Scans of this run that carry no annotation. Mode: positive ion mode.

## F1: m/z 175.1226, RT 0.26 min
70.0715 (100), 98.0648 (6), 113.0763 (18), 114.0589 (4), 116.0748 (15), 130.1027 (21), 159.0815 (5), 175.1227 (5)

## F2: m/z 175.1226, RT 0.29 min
70.0716 (100), 84.0514 (4), 84.0868 (11), 98.0648 (6), 113.0746 (13), 116.0758 (12), 130.1016 (22), 131.0069 (4), 159.0822 (6), 175.1238 (6)

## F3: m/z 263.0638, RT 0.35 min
98.9796 (19), 119.0230 (20), 122.0757 (100), 129.0079 (26), 131.0206 (18), 144.0513 (42), 147.0177 (37), 155.0220 (21), 162.9978 (40), 172.9826 (18), 173.0325 (31), 190.9923 (58), 200.9762 (23), 218.9869 (83)

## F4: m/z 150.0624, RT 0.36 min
61.0183 (16), 68.9881 (30), 82.0195 (17), 84.0503 (75), 86.9979 (100), 87.9994 (15), 96.9945 (14), 100.0290 (17), 105.0080 (93), 106.0090 (13), 110.0139 (25), 123.0177 (32), 128.0237 (54), 146.0336 (24)

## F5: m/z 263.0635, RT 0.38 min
86.1020 (23), 101.0125 (16), 119.0233 (25), 122.0760 (100), 129.0070 (23), 144.0516 (35), 147.0180 (23), 155.0227 (24), 162.9974 (17), 171.0162 (13), 173.0329 (37), 190.9918 (43), 200.9772 (19), 218.9865 (54)

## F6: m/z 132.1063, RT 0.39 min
69.0757 (11), 84.0864 (26), 86.1021 (100), 87.1053 (8), 112.0251 (6)

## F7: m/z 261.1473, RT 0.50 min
84.0502 (12), 84.0860 (83), 86.1021 (100), 102.0587 (10), 129.0072 (9), 129.1079 (13), 130.0541 (40), 130.0894 (27), 132.1055 (56), 147.0820 (13), 168.1056 (10), 195.1152 (44), 213.1266 (26), 246.0897 (12)

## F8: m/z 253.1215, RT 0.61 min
84.0505 (19), 84.0861 (37), 110.0770 (15), 120.0866 (28), 123.0492 (43), 129.1069 (22), 130.0912 (28), 136.0788 (100), 137.0502 (33), 144.0484 (20), 147.0498 (20), 149.0762 (20), 165.0582 (35), 234.9543 (66)

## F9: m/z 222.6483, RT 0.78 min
70.0708 (10), 84.0503 (10), 84.0860 (20), 86.1021 (10), 116.0531 (9), 120.0864 (9), 129.1064 (12), 132.0858 (11), 134.0649 (23), 144.0489 (13), 162.0593 (100), 164.0373 (10), 176.9842 (11), 184.9724 (10)

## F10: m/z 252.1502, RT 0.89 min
84.0864 (9), 84.9655 (6), 110.0778 (6), 120.0858 (5), 129.1058 (8), 137.0499 (19), 176.0433 (7), 178.0589 (7), 198.9328 (13), 216.9424 (16), 222.0510 (5), 226.0419 (6), 234.9541 (100), 235.9556 (10)

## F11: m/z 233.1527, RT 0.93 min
74.0667 (53), 84.0845 (31), 86.1019 (100), 110.0753 (21), 120.0860 (24), 132.1050 (34), 142.1259 (17), 147.1152 (23), 168.9296 (36), 187.0934 (20), 198.9327 (45), 208.9337 (16), 216.9424 (57), 230.9307 (18)

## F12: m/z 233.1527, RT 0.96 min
74.0655 (39), 84.0857 (32), 86.1020 (100), 91.0599 (16), 110.0764 (24), 116.0750 (16), 120.0855 (20), 130.0913 (16), 132.0147 (16), 132.1045 (24), 186.9368 (15), 198.9326 (52), 199.9332 (14), 216.9444 (49)

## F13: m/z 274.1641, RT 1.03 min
84.0868 (12), 85.0910 (4), 86.1023 (13), 129.1066 (5), 130.0909 (6), 132.1056 (4), 198.9339 (9), 202.0413 (4), 216.9446 (19), 234.9547 (100), 235.9533 (7), 252.9644 (23)

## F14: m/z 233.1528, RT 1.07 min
74.0655 (93), 84.0873 (18), 86.1018 (100), 120.0840 (27), 129.1061 (12), 130.0893 (14), 132.0173 (12), 132.1043 (46), 142.1252 (12), 169.1393 (11), 176.9429 (14), 187.1451 (13), 198.9325 (39), 216.9430 (41)

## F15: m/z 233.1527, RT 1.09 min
72.0869 (8), 74.0661 (100), 84.0505 (14), 84.0864 (19), 84.9644 (9), 86.1015 (89), 110.0778 (13), 130.0916 (15), 132.1059 (32), 142.1280 (8), 168.9279 (9), 186.9400 (10), 198.9319 (31), 216.9444 (42)

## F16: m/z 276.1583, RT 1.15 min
84.0862 (5), 86.1021 (18), 116.0753 (5), 129.1045 (5), 132.1063 (8), 183.9108 (5), 198.9334 (21), 203.9432 (5), 213.9226 (6), 216.9440 (23), 234.9546 (100), 235.9541 (9), 236.9518 (6), 252.9634 (29)

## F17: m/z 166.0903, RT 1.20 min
79.0593 (6), 84.9657 (64), 91.0610 (6), 93.0741 (10), 95.0524 (6), 102.9755 (8), 103.0589 (84), 104.0637 (6), 105.0495 (15), 120.0846 (100), 120.9838 (5), 121.0884 (10), 133.9841 (15), 142.9898 (18)

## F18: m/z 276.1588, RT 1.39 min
84.0865 (7), 84.9649 (9), 86.1023 (9), 136.0807 (6), 143.1233 (5), 198.9349 (12), 203.9426 (4), 213.9271 (4), 216.9435 (22), 234.9540 (100), 235.9546 (15), 236.9504 (6), 252.9645 (35), 254.9615 (5)

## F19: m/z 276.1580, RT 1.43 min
84.0869 (6), 86.1014 (8), 132.1051 (10), 136.0802 (5), 147.1150 (5), 198.9335 (9), 216.9455 (15), 234.9555 (100), 236.9513 (4), 252.9648 (21)

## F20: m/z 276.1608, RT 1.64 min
84.0863 (8), 91.0596 (4), 100.0784 (6), 110.0745 (6), 120.0853 (4), 132.1053 (6), 136.0807 (17), 198.9342 (12), 216.9437 (19), 234.9548 (100), 235.9539 (8), 236.9489 (4), 248.9440 (6), 252.9663 (21)

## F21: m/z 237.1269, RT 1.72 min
84.0873 (5), 120.0849 (62), 149.0660 (6), 166.0898 (7), 167.9215 (5), 169.9379 (8), 183.9129 (5), 186.9459 (8), 198.9337 (11), 203.9425 (13), 213.9290 (6), 216.9442 (24), 217.9515 (6), 234.9540 (100)

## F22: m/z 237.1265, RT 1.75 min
110.0759 (8), 120.0849 (100), 121.0878 (9), 166.0896 (11), 168.9281 (7), 174.9872 (7), 183.9175 (8), 186.9397 (7), 198.9328 (21), 201.9270 (8), 203.9406 (8), 213.9259 (8), 216.9420 (22), 234.9549 (85)

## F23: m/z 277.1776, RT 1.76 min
84.0841 (6), 91.0615 (13), 100.0801 (18), 116.0752 (6), 119.0553 (7), 120.0861 (8), 136.0804 (50), 198.9333 (13), 213.9242 (8), 216.9432 (24), 234.9544 (100), 235.9539 (18), 236.9543 (14), 252.9656 (38)

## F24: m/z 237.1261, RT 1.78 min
84.0872 (6), 103.0567 (5), 120.0855 (100), 166.0903 (19), 167.9231 (5), 169.9348 (14), 183.9154 (17), 185.9318 (8), 186.9398 (9), 198.9354 (16), 201.9248 (8), 203.9384 (13), 216.9454 (28), 234.9533 (89)

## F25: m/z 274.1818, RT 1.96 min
84.0862 (5), 107.0545 (4), 129.1057 (8), 198.9347 (17), 216.9442 (15), 234.9550 (100), 252.9668 (28)

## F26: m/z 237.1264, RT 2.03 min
84.0880 (7), 120.0847 (48), 141.1075 (6), 143.0048 (5), 167.9196 (6), 169.9372 (12), 174.9893 (10), 178.9261 (5), 183.9140 (6), 185.9336 (7), 198.9369 (17), 203.9435 (8), 216.9427 (22), 234.9548 (100)

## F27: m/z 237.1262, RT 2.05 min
110.0767 (6), 120.0854 (35), 130.0893 (6), 132.0851 (7), 136.0876 (6), 169.9367 (11), 183.9152 (12), 185.9326 (12), 186.9380 (10), 198.9315 (25), 201.9251 (10), 203.9405 (9), 216.9421 (21), 234.9540 (100)

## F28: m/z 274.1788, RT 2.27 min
84.0865 (5), 86.0996 (9), 115.0909 (4), 129.1055 (5), 130.0895 (6), 132.1060 (6), 136.0793 (6), 198.9346 (14), 216.9459 (16), 234.9545 (100), 235.9513 (5), 252.9646 (23)

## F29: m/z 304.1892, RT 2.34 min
74.0657 (34), 84.0867 (18), 86.1019 (39), 100.0804 (100), 102.0967 (20), 110.0660 (14), 129.1069 (16), 132.1061 (41), 145.1013 (62), 146.0842 (14), 173.0940 (12), 197.1310 (14), 233.1556 (22), 263.9077 (31)

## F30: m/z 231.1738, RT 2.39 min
69.0754 (5), 70.0717 (40), 72.0871 (100), 84.0868 (11), 86.1019 (89), 110.0774 (5), 116.0751 (88), 117.0781 (7), 130.0916 (7), 132.1067 (12)

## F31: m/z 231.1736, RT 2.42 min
69.0768 (5), 70.0718 (27), 72.0870 (100), 73.0918 (5), 84.0867 (9), 86.1017 (65), 116.0756 (82), 120.0843 (5), 132.1065 (12)

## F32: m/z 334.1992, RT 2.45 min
74.0663 (18), 84.0500 (18), 86.1011 (21), 102.0594 (46), 112.0810 (17), 130.0908 (100), 132.1061 (31), 155.0860 (10), 157.1004 (13), 173.0953 (41), 175.1106 (39), 197.1314 (22), 233.1517 (19), 243.1396 (11)

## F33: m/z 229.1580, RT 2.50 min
70.0714 (26), 72.0866 (35), 86.1019 (46), 87.1048 (4), 116.0754 (100), 123.0488 (5), 149.0645 (7)

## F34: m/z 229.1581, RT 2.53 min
70.0713 (34), 72.0871 (20), 84.0854 (5), 86.1020 (47), 116.0754 (100), 149.0652 (6)

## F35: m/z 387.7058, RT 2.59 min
70.0720 (32), 84.0866 (27), 86.1021 (45), 110.0759 (21), 129.1062 (37), 130.0899 (33), 141.0695 (22), 147.1171 (36), 159.0795 (22), 187.0752 (24), 197.1311 (21), 201.1267 (30), 244.1690 (100), 331.1972 (22)

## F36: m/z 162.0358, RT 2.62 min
89.0437 (51), 90.0434 (4), 91.0603 (5), 106.0709 (7), 107.0540 (11), 116.0537 (100), 117.0601 (16), 133.0546 (16), 134.0641 (32), 143.0414 (9), 144.0486 (78), 145.0529 (6), 146.0603 (6), 154.0437 (4)

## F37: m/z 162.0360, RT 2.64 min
79.0608 (5), 89.0440 (47), 91.0586 (6), 106.0697 (9), 107.0546 (12), 116.0544 (100), 117.0599 (10), 133.0567 (11), 134.0648 (37), 144.0490 (72), 145.0527 (7), 146.0637 (10)

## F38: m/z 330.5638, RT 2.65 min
162.0591 (100), 163.0621 (10), 202.0214 (8), 208.0640 (19), 210.0471 (7), 220.0315 (9), 236.0268 (5), 238.0419 (14), 246.0112 (10), 254.0373 (8), 256.0523 (13), 264.0206 (22), 282.0314 (41), 300.0411 (8)

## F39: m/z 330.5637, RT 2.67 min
162.0592 (100), 163.0621 (9), 202.0212 (7), 208.0639 (15), 210.0472 (6), 220.0319 (10), 228.0576 (5), 238.0420 (13), 246.0110 (8), 254.0371 (6), 256.0517 (11), 264.0215 (19), 282.0314 (39), 300.0416 (7)

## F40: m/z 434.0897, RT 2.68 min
162.0592 (77), 163.0625 (9), 190.0533 (5), 208.0639 (37), 209.0671 (6), 230.0460 (100), 231.0491 (5), 246.0108 (8), 256.0526 (4), 264.0212 (21), 282.0316 (46), 283.0348 (6), 300.0417 (7)

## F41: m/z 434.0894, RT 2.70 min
162.0590 (77), 163.0620 (8), 190.0542 (7), 208.0640 (31), 230.0457 (100), 231.0485 (6), 246.0110 (8), 256.0528 (4), 264.0213 (19), 282.0315 (42), 283.0348 (6), 300.0412 (6)

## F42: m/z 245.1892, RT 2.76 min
84.0853 (9), 86.1015 (47), 116.0536 (8), 134.0648 (10), 144.0486 (15), 162.0592 (100), 174.0274 (8), 192.0370 (11), 202.0211 (16), 210.0472 (13), 220.0321 (22), 228.0560 (14), 236.0269 (12), 238.0411 (22)

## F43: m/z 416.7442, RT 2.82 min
70.0718 (27), 86.1023 (33), 110.0759 (26), 116.0748 (24), 129.1069 (20), 130.0904 (16), 136.0791 (34), 141.0689 (16), 147.1174 (21), 161.0968 (17), 162.0589 (100), 171.0800 (15), 208.0633 (57), 229.1571 (65)

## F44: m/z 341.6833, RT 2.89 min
70.0714 (7), 84.0854 (15), 86.1019 (35), 110.0757 (100), 116.0755 (11), 120.0843 (9), 129.1066 (12), 136.0796 (12), 147.0556 (8), 147.1187 (10), 162.0588 (13), 253.0983 (8), 295.0982 (11), 324.1349 (16)

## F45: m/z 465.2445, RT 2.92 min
70.0715 (46), 86.1024 (45), 104.0572 (52), 110.0772 (37), 129.1075 (45), 130.0909 (34), 136.0804 (46), 147.1168 (53), 169.1379 (100), 197.1315 (41), 204.1383 (42), 227.1066 (64), 305.1848 (94), 399.7249 (34)

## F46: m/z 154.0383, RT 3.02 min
117.0606 (11), 128.0535 (100), 129.0498 (22), 130.0683 (10), 132.0468 (4), 145.0562 (14), 146.0646 (72)

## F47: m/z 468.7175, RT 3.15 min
84.0859 (22), 86.1011 (51), 110.0755 (96), 120.0851 (30), 129.1077 (27), 136.0794 (100), 143.1214 (23), 146.0645 (22), 147.1170 (23), 187.1475 (18), 189.0731 (17), 209.1429 (19), 279.1352 (29), 294.1587 (21)

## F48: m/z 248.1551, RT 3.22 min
84.0862 (26), 91.0596 (13), 103.0587 (9), 107.0541 (23), 110.0755 (8), 112.1167 (29), 113.0762 (13), 120.0612 (14), 131.0533 (14), 155.1215 (72), 207.0849 (9), 210.0716 (18), 225.0940 (100), 226.0969 (18)

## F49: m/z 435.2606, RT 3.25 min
70.0702 (19), 86.1017 (100), 120.0850 (38), 129.1064 (32), 147.1167 (22), 173.1331 (24), 185.1684 (74), 199.1107 (71), 204.1382 (45), 215.1415 (29), 227.1052 (76), 301.1510 (23), 318.1794 (36), 329.1837 (20)

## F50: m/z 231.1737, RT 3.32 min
72.0870 (100), 86.1005 (28), 132.1066 (10), 205.1006 (6)

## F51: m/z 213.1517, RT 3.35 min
79.0602 (14), 91.0598 (12), 93.0754 (30), 105.0496 (5), 105.0753 (4), 107.0900 (18), 133.1061 (13), 135.1210 (100), 136.1249 (6), 149.1369 (7)

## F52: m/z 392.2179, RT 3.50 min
86.1015 (58), 98.1023 (30), 110.0759 (18), 120.0858 (56), 121.0888 (11), 136.0802 (26), 155.1216 (13), 166.0910 (16), 171.1522 (20), 183.1183 (11), 199.1489 (36), 235.1187 (21), 319.1743 (100), 320.1795 (15)

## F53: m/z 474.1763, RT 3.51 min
86.1015 (7), 120.0854 (3), 136.0795 (3), 185.1662 (3), 187.1471 (11), 197.1317 (4), 200.1428 (3), 206.1218 (9), 236.1291 (4), 243.1392 (5), 455.2532 (3), 472.1563 (3), 472.2799 (5), 474.1760 (100)

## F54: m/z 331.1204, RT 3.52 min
121.0693 (6), 123.0483 (37), 149.0641 (100), 150.0667 (6), 152.0749 (8), 161.0638 (33), 165.0582 (9), 295.0981 (7)

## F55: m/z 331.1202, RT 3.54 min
120.0850 (6), 121.0698 (7), 123.0484 (37), 124.0532 (5), 149.0641 (100), 150.0667 (7), 152.0750 (14), 161.0633 (36), 165.0580 (10), 170.0851 (6), 175.0798 (4), 259.1178 (7), 280.0752 (6), 295.1017 (7)

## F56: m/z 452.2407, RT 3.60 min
86.1022 (16), 100.0809 (37), 120.0855 (10), 146.0853 (100), 147.0879 (7), 156.0691 (8), 213.1635 (6), 241.1566 (7), 259.1678 (18), 347.1292 (11), 365.1398 (9), 427.0875 (4)

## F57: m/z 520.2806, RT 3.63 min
86.1020 (50), 116.0751 (14), 120.0851 (17), 150.0627 (17), 171.1175 (15), 173.1321 (100), 174.1353 (13), 201.1267 (46), 206.1210 (25), 207.0830 (21), 320.1675 (18), 425.2444 (14), 518.2046 (13), 520.2820 (20)

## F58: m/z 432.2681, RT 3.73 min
86.1021 (58), 130.0902 (17), 136.0802 (100), 137.0818 (13), 147.1175 (25), 159.0952 (14), 187.1118 (38), 215.1060 (25), 249.1617 (12), 251.1052 (17), 260.1996 (14), 273.1259 (22), 279.1012 (54), 378.1678 (17)

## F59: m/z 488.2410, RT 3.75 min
86.1015 (9), 108.0495 (8), 120.0853 (11), 122.0644 (12), 126.0588 (8), 130.0712 (4), 138.0590 (18), 148.0429 (5), 166.0538 (100), 167.0558 (12), 170.1214 (9), 201.1267 (5), 295.1677 (12), 488.2411 (23)

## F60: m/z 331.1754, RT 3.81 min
86.0999 (8), 105.0766 (4), 107.0542 (7), 110.0767 (7), 119.0906 (4), 120.0854 (8), 147.1209 (7), 190.0472 (5), 225.0950 (6), 241.1998 (4), 259.1554 (97), 260.1600 (14), 273.1697 (8), 331.1749 (100)

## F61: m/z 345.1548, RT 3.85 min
86.1014 (4), 110.0746 (10), 120.0847 (11), 135.0876 (4), 145.0520 (4), 161.1008 (5), 185.1342 (4), 209.1357 (5), 213.0941 (6), 215.1293 (8), 273.1339 (100), 274.1367 (8), 287.1462 (8), 345.1535 (97)

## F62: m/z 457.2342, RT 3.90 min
70.0721 (7), 86.1016 (13), 107.0530 (20), 126.0951 (27), 143.1219 (11), 144.1062 (33), 199.1851 (8), 206.1205 (100), 207.1248 (20), 229.1574 (39), 291.1735 (15), 292.1571 (18), 309.1832 (49), 310.1879 (9)

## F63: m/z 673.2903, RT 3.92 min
343.1671 (33), 344.1748 (80), 345.1784 (16), 468.2498 (4), 469.2571 (20), 470.2617 (7), 532.2041 (6), 548.2061 (27), 549.2090 (8), 550.2139 (7), 673.2899 (100)

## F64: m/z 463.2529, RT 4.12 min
86.1027 (11), 104.0581 (9), 110.0769 (23), 120.0866 (13), 146.0999 (6), 150.0623 (14), 156.0809 (23), 192.1051 (22), 343.1675 (7), 344.1743 (21), 391.2331 (82), 392.2350 (19), 420.2885 (8), 463.2533 (100)

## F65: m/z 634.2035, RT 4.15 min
534.2200 (12), 536.2362 (100), 537.2390 (30), 538.2377 (9), 554.2452 (8)

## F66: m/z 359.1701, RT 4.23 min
93.0734 (8), 95.0900 (8), 105.0754 (7), 107.0900 (8), 119.0916 (6), 121.1056 (6), 159.1208 (6), 161.1363 (6), 172.9463 (7), 215.1277 (26), 287.1495 (100), 288.1537 (8), 346.0844 (7), 359.1687 (52)

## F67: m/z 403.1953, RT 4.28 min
145.1046 (4), 273.1702 (10), 331.1746 (100), 332.1764 (21), 345.1873 (12), 403.1967 (95)

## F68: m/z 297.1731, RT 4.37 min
110.0644 (15), 124.0795 (18), 126.0967 (18), 164.0758 (15), 211.1260 (26), 212.1332 (24), 225.1426 (24), 226.1488 (15), 269.1339 (17), 270.1399 (28), 271.1496 (15), 272.1534 (16), 285.1628 (100), 286.1650 (20)

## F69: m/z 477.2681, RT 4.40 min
110.0771 (7), 156.0793 (6), 180.1085 (10), 247.0883 (6), 335.1918 (6), 337.2563 (6), 351.1856 (19), 352.1902 (9), 369.1955 (9), 405.2483 (67), 406.2466 (18), 451.1734 (7), 475.2674 (7), 477.2693 (100)

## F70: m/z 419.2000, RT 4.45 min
191.0634 (13), 209.0752 (10), 249.1032 (20), 273.1698 (40), 284.0724 (10), 289.1377 (18), 295.1442 (12), 307.1469 (20), 345.1913 (100), 346.1944 (17), 347.1765 (50), 348.1837 (15), 417.2134 (54), 419.1983 (62)

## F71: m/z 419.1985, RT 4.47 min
191.0619 (26), 209.0737 (21), 231.0938 (13), 249.1042 (35), 273.1690 (38), 287.1219 (11), 289.1360 (23), 307.1476 (33), 345.1898 (100), 346.1990 (15), 347.1774 (64), 348.1797 (20), 417.2120 (58), 419.1972 (98)

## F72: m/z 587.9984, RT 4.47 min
120.0854 (4), 199.1833 (6), 343.1673 (100), 344.1746 (52), 466.2357 (6), 467.2424 (8), 468.2490 (11), 469.2611 (5)

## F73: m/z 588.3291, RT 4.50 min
199.1836 (4), 343.1674 (100), 344.1742 (56), 466.2347 (9), 467.2426 (6), 468.2506 (12), 469.2590 (6), 585.2397 (6)

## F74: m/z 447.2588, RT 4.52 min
110.0764 (6), 124.0799 (10), 134.0314 (8), 140.1109 (9), 156.0810 (4), 253.1938 (6), 279.2344 (4), 287.1658 (4), 375.2370 (100), 376.2410 (20), 445.2564 (9), 447.2590 (97)

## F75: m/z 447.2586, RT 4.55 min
124.0803 (8), 375.2369 (100), 376.2405 (24), 445.2595 (4), 447.2589 (86)

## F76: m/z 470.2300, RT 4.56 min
105.0760 (6), 133.1072 (8), 159.1193 (6), 226.1643 (6), 287.1403 (16), 333.1759 (7), 345.1487 (100), 346.1497 (23), 347.1608 (32), 349.1700 (7), 351.1884 (18), 369.2004 (7), 412.2267 (18), 468.3028 (10)

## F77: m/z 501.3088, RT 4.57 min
86.1025 (12), 98.1014 (45), 116.0752 (27), 132.0847 (16), 134.1017 (14), 217.1735 (50), 218.1764 (12), 229.1580 (10), 245.1673 (100), 246.1710 (22), 273.1627 (59), 274.1665 (16), 337.2554 (8), 499.3150 (9)

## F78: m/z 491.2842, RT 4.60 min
351.1874 (6), 369.1972 (4), 419.2635 (75), 420.2660 (18), 489.3185 (6), 491.2845 (100)

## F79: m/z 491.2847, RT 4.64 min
149.1006 (6), 180.1062 (6), 258.1868 (4), 287.1682 (6), 349.1720 (5), 351.1858 (5), 367.1307 (17), 368.1385 (13), 369.1432 (4), 369.1943 (5), 419.2628 (58), 420.2676 (14), 489.3137 (5), 491.2843 (100)

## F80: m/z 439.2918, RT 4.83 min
85.0340 (26), 103.0795 (24), 123.0481 (44), 131.0747 (100), 132.0786 (10), 137.0643 (22), 144.1060 (9), 225.1691 (11), 249.1851 (11), 277.1816 (26), 278.1831 (11), 379.2131 (10), 437.2480 (9), 439.2907 (20)

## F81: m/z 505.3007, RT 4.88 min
355.2654 (14), 373.2770 (5), 433.2778 (56), 434.2826 (19), 503.3010 (4), 505.2998 (100)

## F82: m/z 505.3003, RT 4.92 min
147.1226 (2), 159.1216 (3), 313.1790 (2), 355.2643 (7), 356.2695 (2), 373.2751 (4), 433.2781 (41), 434.2813 (9), 435.2828 (3), 447.2935 (7), 502.3045 (2), 503.2998 (4), 505.2991 (100)

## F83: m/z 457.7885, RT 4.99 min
131.0732 (8), 133.1057 (6), 149.1011 (15), 159.1208 (10), 337.2542 (6), 355.2652 (13), 389.2520 (100), 390.2552 (10), 409.1858 (5), 429.2323 (7), 431.2672 (12), 445.2054 (6), 447.2413 (13), 449.2697 (5)

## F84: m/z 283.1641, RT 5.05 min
105.0744 (19), 107.0912 (17), 119.0911 (16), 159.1216 (27), 187.1091 (20), 191.1126 (15), 197.1116 (16), 200.1190 (25), 206.1186 (61), 215.1229 (84), 224.1284 (100), 233.1342 (34), 269.1062 (15), 271.1252 (15)

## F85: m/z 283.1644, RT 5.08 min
95.0907 (26), 105.0742 (35), 133.1043 (22), 145.1057 (23), 159.1209 (37), 173.1375 (23), 187.1099 (23), 197.1138 (21), 200.1174 (25), 206.1168 (86), 215.1233 (82), 224.1278 (100), 233.1349 (32), 269.1078 (25)

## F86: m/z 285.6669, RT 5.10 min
95.0903 (13), 105.0746 (20), 119.0898 (13), 133.1066 (12), 159.1205 (19), 161.1364 (12), 187.1096 (18), 196.0997 (15), 200.1187 (18), 206.1180 (48), 215.1238 (70), 223.1201 (12), 224.1280 (100), 233.1329 (31)

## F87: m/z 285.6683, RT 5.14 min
95.0914 (12), 159.1212 (14), 196.0974 (14), 197.1112 (13), 200.1170 (14), 205.1119 (16), 206.1186 (29), 214.1163 (17), 215.1234 (69), 223.1209 (17), 224.1286 (100), 232.1255 (13), 233.1334 (35), 269.1097 (11)

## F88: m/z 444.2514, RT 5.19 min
94.0709 (5), 122.0645 (17), 124.0803 (10), 138.0958 (100), 139.0977 (10), 140.1117 (23), 207.1524 (16), 235.1490 (5), 251.1786 (47), 252.1818 (9), 253.1940 (6), 279.1730 (6), 429.2346 (5), 444.2527 (22)

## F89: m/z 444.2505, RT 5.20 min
122.0644 (16), 124.0796 (15), 138.0955 (100), 139.0976 (12), 140.1114 (22), 147.1227 (6), 159.1222 (7), 207.1511 (18), 235.1479 (9), 251.1794 (42), 252.1806 (8), 253.1961 (8), 279.1746 (8), 444.2522 (16)

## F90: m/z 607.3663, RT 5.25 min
180.1067 (2), 467.2450 (3), 480.2494 (2), 485.2592 (11), 486.2579 (2), 535.3461 (15), 536.3463 (6), 549.3573 (1), 565.2222 (4), 569.2487 (3), 583.2232 (3), 605.2912 (1), 605.3424 (2), 607.3688 (100)

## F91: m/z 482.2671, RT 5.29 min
86.1021 (8), 158.1001 (13), 160.0793 (7), 169.1383 (6), 176.1104 (43), 188.1468 (14), 245.1686 (9), 289.1938 (39), 290.1979 (8), 317.1817 (25), 335.1916 (100), 336.1946 (18), 353.2026 (66), 354.2035 (9)

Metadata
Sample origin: Mus musculus
Instrument: impact
Sample: infection phase: post; material: feces; latitude and longitude as deposited: 32.84 N, 117.26 W; treatment: Trypanosoma cruzi infection (CL+Luc); time: day 21 post-infection; health: Chagas disease (infected); method: LC-MS C18 positive ESI, maXis Impact; extract: 50% methanol
MassIVE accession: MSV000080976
